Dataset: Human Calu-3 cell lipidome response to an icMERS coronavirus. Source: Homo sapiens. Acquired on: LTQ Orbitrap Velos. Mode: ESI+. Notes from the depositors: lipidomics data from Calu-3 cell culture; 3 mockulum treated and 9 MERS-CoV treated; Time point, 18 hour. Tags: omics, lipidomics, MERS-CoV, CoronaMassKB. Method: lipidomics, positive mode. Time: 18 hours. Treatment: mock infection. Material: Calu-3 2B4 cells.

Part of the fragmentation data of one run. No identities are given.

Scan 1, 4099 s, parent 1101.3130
strong (>30%): 550.7397 1083.0433 552.8110 1084.1378 1042.0847 490.3484
medium (5-30%): 1040.9375 609.6946 1092.4153 1070.7148 968.1942 678.6969 1052.4810 1021.7086 960.9678 879.0530 537.6222 607.7236 429.1849 637.0109 930.3016 1014.7210

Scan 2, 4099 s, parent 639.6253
strong (>30%): 201.0497 621.5750 173.0132
medium (5-30%): 622.5308 583.3876 219.0226 604.5092 581.7019 283.2233 579.5154 202.0095
weak (<5%): 565.7147 311.2662 357.3870

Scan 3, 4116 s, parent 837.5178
strong (>30%): 463.4821 445.5103
medium (5-30%): 339.9828 778.6575 820.4010

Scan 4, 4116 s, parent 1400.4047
strong (>30%): 237.0789 238.0794
medium (5-30%): 239.0751 223.0634 207.0684
weak (<5%): 163.0604 225.0439

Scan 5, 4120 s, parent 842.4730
strong (>30%): 825.7708 495.4933 521.5346 597.5748
medium (5-30%): 625.6070 569.5430 392.3252 825.0065 313.2352 782.7499 451.4950 183.9932 824.0154 420.3543 476.4562 783.7120 571.5519 295.2321
weak (<5%): 807.7976 523.5307 543.5406

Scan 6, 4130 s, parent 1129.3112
strong (>30%): 221.0841 355.0693 281.0509 341.0172 149.0447 225.0425 299.0611 359.0282 356.0700
medium (5-30%): 147.0655 239.0947 285.0095 342.0182 357.0674 207.0322 282.0512 343.0154 266.9987 415.0360 222.0845 360.0283 283.0479

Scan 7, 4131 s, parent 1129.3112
strong (>30%): 221.0842 281.0508 355.0694 341.0173 149.0447 225.0426 299.0612 359.0280 356.0701 285.0093
medium (5-30%): 342.0177 207.0320 147.0654 282.0514 239.0947 415.0361 266.9985 222.0848 360.0286 400.9840 429.0879 300.0617

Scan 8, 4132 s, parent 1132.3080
strong (>30%): 149.0448 221.0843 281.0508 225.0426 341.0172 285.0092 299.0611 283.0484 147.0655 282.0514 343.0153 342.0179 207.0320 266.9986
medium (5-30%): 361.0259 222.0848 359.0284 355.0695 223.0804 300.0620 301.0584 239.0949

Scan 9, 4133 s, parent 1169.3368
strong (>30%): 1152.1814 1110.0312
medium (5-30%): 532.4253 1111.9791 1169.3540 1153.0525 565.4479 1161.4657 1108.1758 559.3676 771.6461 587.0859 1155.8750 560.4410 604.7470 1036.4492 964.2435 609.5833 1082.2095 1126.8020 557.5411 582.5384

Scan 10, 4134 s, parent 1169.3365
strong (>30%): 1150.9929 1152.7916 786.7977 1122.9657 1092.4718
medium (5-30%): 1082.1504 1147.5548 1151.8639 584.6100 946.9021 736.5760 939.0295 1067.9116 928.8799 976.7095 586.5472 557.7678 931.8019 1098.1761 811.7118 765.9617 535.3741

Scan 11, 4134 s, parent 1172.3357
strong (>30%): 336.2128 1155.1041 1153.9438 1045.8655 612.5510 895.0608 1124.2906 1067.6207 1158.4508 666.4602 606.6953 750.6893 763.6153 1122.1438 991.2701 532.5974 1000.1140 1144.8236 1111.7828 837.9308 907.0013
medium (5-30%): 988.8635

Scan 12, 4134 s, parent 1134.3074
strong (>30%): 221.0842 149.0447 343.0149 357.0673 283.0481 281.0507 223.0808 356.0703 222.0848 225.0427 355.0701 358.0679 342.0176 282.0510 341.0164 361.0262 301.0584 147.0655 344.0154 299.0614 227.0388 239.0950

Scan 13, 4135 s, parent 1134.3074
strong (>30%): 431.1735 357.1262 432.1824 430.1785 356.1416 433.1694 355.1530 358.0955 429.2019 359.1259 343.0757
medium (5-30%): 505.1849 283.0635 341.0609 506.2042 281.0869 268.9949 344.1426 507.2186 342.0820 434.1507 282.0556

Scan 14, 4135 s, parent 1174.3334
strong (>30%): 1114.2548 1156.1426 608.8442 921.7301 1115.2688 622.6712 566.8118 1157.0262 590.5089 1109.3157 1101.2305 552.5699 1116.1868 615.5251 739.5321 574.7582 587.5099 568.3604
medium (5-30%): 650.7715 612.7173 1131.0465 1048.4813

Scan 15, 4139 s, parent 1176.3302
strong (>30%): 1158.4446 1116.3492 568.7434 1118.1129 609.7247 571.4722 1088.1111
medium (5-30%): 567.6881 1104.9869 566.6788 1159.2224 599.5834 550.4414 1134.2996 624.6442 596.7344 544.5098 616.4999 834.9838 868.0002 1122.2552 589.4370

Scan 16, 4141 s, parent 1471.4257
strong (>30%): 1423.3274
medium (5-30%): 1422.3071 1201.2618
weak (<5%): 871.6155 897.6272

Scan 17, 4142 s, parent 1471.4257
strong (>30%): 1422.4257 1421.7356
medium (5-30%): 1200.3654
weak (<5%): 1126.2582 1199.5576

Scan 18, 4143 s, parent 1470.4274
strong (>30%): 1421.3849
medium (5-30%): 1420.5355 1199.3943
weak (<5%): 1407.3007 1419.1219

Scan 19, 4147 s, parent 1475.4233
strong (>30%): 1426.4166
medium (5-30%): 1425.2433 872.6454 875.6018 900.6362 871.6011 854.5463 882.6304 855.5431
weak (<5%): 873.5188 899.6560

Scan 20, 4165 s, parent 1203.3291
strong (>30%): 221.0842 281.0508 341.0173 355.0694 225.0427 149.0446 299.0611 359.0281
medium (5-30%): 207.0327 356.0712 342.0186 147.0655 266.9990 285.0085 239.0945 400.9831 282.0497 415.0369 222.0853 360.0273 344.9765 300.0620

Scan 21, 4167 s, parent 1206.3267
strong (>30%): 221.0841 149.0447 281.0502 225.0428 341.0169 355.0697 299.0613 342.0175 282.0506 343.0153 357.0660 222.0843 359.0291 147.0651 207.0319 283.0483 223.0807
medium (5-30%): 356.0701 285.0095 239.0947 361.0260 301.0588

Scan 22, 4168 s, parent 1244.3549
strong (>30%): 664.8173 581.7305 1185.9399 666.0204 656.8278
medium (5-30%): 582.6784 580.8690 657.6804 751.0827 1216.8746 1137.4481 1070.1047 389.2510 1189.6337 1184.2402 679.7623 899.1288 1227.3151 1206.5280 606.5378 616.5406 487.2198

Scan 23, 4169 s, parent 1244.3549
strong (>30%): 1226.1810 580.8564 1109.6351 1159.8525 930.4007 664.8813 1071.7379 1070.5138 1037.7156 792.8555 1184.4443 536.7637 637.1952 1147.1378
medium (5-30%): 663.7698 581.7341 973.0245 1208.3560 1002.9772 1077.7708 905.8625 640.5886

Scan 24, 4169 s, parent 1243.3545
strong (>30%): 580.9099 1225.4387 662.9600 1070.8108 1183.6211 1184.7068 1201.9169 1205.9435 1125.2970 636.8007 825.5652 606.6401 1198.0303 604.3940 617.6094
medium (5-30%): 506.3693 969.8765 1097.1398 826.8909 684.7871 610.6015 1129.9611

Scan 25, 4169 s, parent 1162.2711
strong (>30%): 581.6422 582.6451 580.6384
medium (5-30%): 583.6479

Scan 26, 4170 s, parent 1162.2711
strong (>30%): 581.1442 581.8350 582.5706

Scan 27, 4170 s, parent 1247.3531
strong (>30%): 934.5062 1185.4640 1229.2310 985.2618 1196.0065 1176.5134 903.0143 1159.1479 1142.3560 1212.3905 826.2145 1089.0585 1066.8801 592.9266 667.8033 1182.0206 512.4472 1160.3638 664.7070 569.9941 1230.4761 1204.1885

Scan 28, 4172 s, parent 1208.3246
strong (>30%): 1208.3147
medium (5-30%): 431.1117 505.1340 432.1122 357.0546 355.0446 433.0708 430.0791 342.9950 429.0736 506.0786 282.9925 356.0381 281.0114 358.0807 507.0703 281.9901 359.1041
weak (<5%): 341.0804 504.1462 341.9954 1191.3208

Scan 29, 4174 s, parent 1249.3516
strong (>30%): 1231.2059 641.6591 1232.2988 613.5061 1191.4607 622.4275 1161.1367 1189.3047
medium (5-30%): 518.6545 1073.1107 580.8152 1026.4149 1200.2966 668.6299 669.4904 835.8596 1187.6406 808.7577 1222.3038 1121.5724 1052.0239 1219.0961

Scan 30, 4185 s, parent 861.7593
strong (>30%): 184.0729
medium (5-30%): 185.0767 186.0775 124.9995

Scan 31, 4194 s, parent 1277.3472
strong (>30%): 221.0840 281.0504 355.0688 341.0171 149.0445 225.0425 299.0610 359.0279 285.0087
medium (5-30%): 356.0700 147.0654 415.0351 239.0942 207.0316 266.9982 400.9838 342.0177 282.0510 222.0851 283.0472 360.0287 357.0665

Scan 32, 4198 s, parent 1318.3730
strong (>30%): 1313.2727 683.7169 706.7780 1301.4341 1303.0276 1105.1743 865.3456 1283.2887 471.4015 912.8759 959.1362 559.8375
medium (5-30%): 1289.4661 1261.3719 1131.3650 758.8638 1287.5361 1122.2722 1300.7139 1019.2190 650.9611 1275.6025

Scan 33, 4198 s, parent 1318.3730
strong (>30%): 1300.4038 1301.2631 1020.7542 1259.0400 1062.0076 584.9373 1217.0355 1129.6305 820.0433 890.9378 444.4387 1286.3340 930.8491 1283.3851 1258.1672 697.3917 708.7451 1021.7757 756.6254 683.6713 880.7723
medium (5-30%): 741.1633

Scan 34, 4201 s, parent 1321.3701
strong (>30%): 1303.2845 1263.4983 1233.3147 796.2698 1177.5156 1279.3785
medium (5-30%): 1281.3918 694.7866 1084.2157 1191.3739 1293.5715 960.9863 718.5979 771.6268 1228.3300 1248.2866 826.7709 1286.3225 1236.3162 1275.3813 1239.0874 683.7747

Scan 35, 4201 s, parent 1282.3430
strong (>30%): 149.0445 221.0841 283.0472 281.0507 222.0840 225.0421 343.0143 300.0638 341.0169 282.0487 299.0620 223.0816 356.0732 355.0738 357.0645 342.0203 417.0392 266.9971 301.0609 207.0320
medium (5-30%): 239.0947 226.0379

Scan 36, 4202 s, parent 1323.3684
strong (>30%): 1305.3879 1306.1753 1263.3500 1287.6268 1236.1671 1304.7756 1248.9624 1265.6332
medium (5-30%): 1235.2977 1267.3535 1278.2739 738.5343 712.7794 1264.0526 1221.1074 1149.2246 1298.7089 701.4534 1238.9902 1311.4154 1294.6213 1165.7522

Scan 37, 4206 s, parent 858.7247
strong (>30%): 183.9779 537.5182
medium (5-30%): 841.7920 840.8961 599.5615
weak (<5%): 287.1642 585.5671 601.6047 561.5442 839.8501

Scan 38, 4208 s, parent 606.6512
strong (>30%): 588.8451
medium (5-30%): 589.8192 587.9664

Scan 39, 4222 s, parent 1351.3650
strong (>30%): 221.0841 281.0507 355.0694 149.0447 225.0426 341.0166 299.0612 207.0318 147.0654
medium (5-30%): 359.0276 285.0095 239.0948 266.9988 356.0697 300.0631 222.0848 415.0346 342.0176 282.0513 400.9822 343.0151 360.0287

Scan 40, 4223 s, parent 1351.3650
strong (>30%): 221.0839 281.0504 341.0171 149.0446 355.0688 299.0609 225.0424 359.0277 285.0088 207.0320 266.9990
medium (5-30%): 147.0651 356.0697 342.0172 282.0508 239.0940 400.9840 415.0368 360.0290 344.9743 222.0845 300.0617

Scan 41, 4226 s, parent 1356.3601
strong (>30%): 431.1301 357.1197 355.1748 430.2017 429.1769 356.1161 432.1564 505.1761 343.1021 506.2482 358.1647 341.1635 504.2708 433.1790 342.1063
medium (5-30%): 359.1341 283.0754 326.9749 507.2087 281.0948 503.1441 1323.1879

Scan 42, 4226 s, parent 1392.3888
strong (>30%): 1375.5555 1235.3446 1199.8669 809.9047 1376.2223 1334.5037 649.7367 1223.2928 1143.7899 1315.6304 1243.4802 1340.4850 1323.6412 1321.4047 645.6955 969.2727 1093.9186 1345.3032 951.8799 1263.4858 1177.6376
medium (5-30%): 808.8785

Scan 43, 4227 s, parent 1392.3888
strong (>30%): 1374.6288 501.3470 1375.3135 1332.3029 783.6864 724.8419
medium (5-30%): 1334.8390 1357.2325 802.0175 843.0262 891.7921 634.3674 694.5366 785.6038 763.9622 684.0253 781.7786 1066.3264 1304.3151 1236.1964 1318.4176 794.7977

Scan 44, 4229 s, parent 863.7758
strong (>30%): 313.2529 533.4731 551.4829 859.3870 197.0813 264.2433 251.0787 395.7243 139.1447 788.4484 208.0051 169.1830 266.9782

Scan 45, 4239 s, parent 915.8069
strong (>30%): 645.4899 633.6288 659.4927 184.0728 565.5204 95.0854 121.1008 479.2609 637.5116 587.5019 97.1011 896.9375 129.0457 351.2316 818.7086 115.0573 483.9583 306.9561 121.0526 347.9518 331.9782 166.1267

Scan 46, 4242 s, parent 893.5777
strong (>30%): 519.6130
medium (5-30%): 340.0437 875.9674 833.7866 834.9193 875.1003 876.7953 637.5798 501.0084

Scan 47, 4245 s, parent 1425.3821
strong (>30%): 281.0502 221.0842 225.0424 149.0446 299.0611 341.0171 285.0087 266.9984 207.0323 147.0656 359.0270
medium (5-30%): 282.0505 239.0941 355.0686 400.9825 324.9875 300.0606 342.0174 326.9630 222.0844 283.0483 344.9749

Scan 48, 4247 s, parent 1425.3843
strong (>30%): 281.0504 221.0840 341.0171 225.0425 355.0691 149.0446 299.0611 359.0280 285.0090 207.0318 266.9983 239.0951
medium (5-30%): 147.0654 342.0182 282.0513 400.9840 415.0353 344.9748 356.0701 222.0850 226.0422 300.0632

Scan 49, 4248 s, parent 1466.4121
strong (>30%): 859.9604 1449.4739 858.8795
medium (5-30%): 1450.3036 323.1866 863.5243 842.5564 1407.4923 706.8833 1099.6400 1409.5164 857.6418 1392.3132 1422.5687 1458.7260 839.1046 849.4089 1010.6283 877.6326 589.8017 878.6926 609.8000

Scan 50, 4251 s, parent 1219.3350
strong (>30%): 610.6764 609.6734 611.6797
medium (5-30%): 608.6708
weak (<5%): 612.6835

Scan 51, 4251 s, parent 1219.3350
strong (>30%): 610.6462 609.9223 609.2256
medium (5-30%): 611.5897

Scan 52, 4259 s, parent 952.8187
strong (>30%): 606.7440 935.9334 605.8549 607.6572
medium (5-30%): 653.6863 934.9989 603.7950 650.6968 652.7123 651.7034 311.3450
weak (<5%): 649.6888 312.3530

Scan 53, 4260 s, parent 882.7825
strong (>30%): 184.0729
weak (<5%): 179.0352 823.6464

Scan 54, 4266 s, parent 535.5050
strong (>30%): 517.4830 307.3075 281.2142 481.5604 289.2789 295.2493 237.2465 225.2207 263.2481
medium (5-30%): 461.3975 518.4871 135.1104 169.1512 177.1852 282.3550 219.1478 123.0434 477.2574 127.0443 163.1163 155.1659 149.0332

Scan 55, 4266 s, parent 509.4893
strong (>30%): 491.1775 451.0450 281.2522
medium (5-30%): 225.1553 492.2917 452.0458 269.2392 449.3705 263.2553 141.0194 127.0276 113.0417 155.0869 169.0943
weak (<5%): 253.2999 123.0476

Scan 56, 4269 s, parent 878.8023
strong (>30%): 579.5248 578.5219 605.5401 604.5377
medium (5-30%): 577.5181 580.5284 603.5343 265.2524 266.2556 606.5453 95.0852

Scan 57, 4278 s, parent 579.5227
strong (>30%): 265.2385 266.2332 239.2193 240.2248
medium (5-30%): 248.2209 247.2137 322.2848 504.5433 314.2693 313.2902 321.2992 135.0373 267.2163 151.0862 137.0970 149.0771 165.1272 123.0688 121.0616 221.1956 222.1782 136.0670

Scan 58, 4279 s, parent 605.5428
strong (>30%): 265.2532 266.2299
medium (5-30%): 247.2350 530.5749 322.2785 248.2285 321.3118 340.3053 339.3094 267.2326 135.0626 149.0704 531.5669 151.0902 548.6060 293.2762
weak (<5%): 163.1059 165.1261 150.0608 341.3291 323.2784

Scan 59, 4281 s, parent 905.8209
strong (>30%): 605.6670 606.6319 604.6915 888.9003
medium (5-30%): 603.6621

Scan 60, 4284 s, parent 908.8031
strong (>30%): 563.6753 625.6816 891.9127 626.6629
medium (5-30%): 651.6910 609.6343 603.7032 627.6538 649.6575
weak (<5%): 311.2929 623.6804
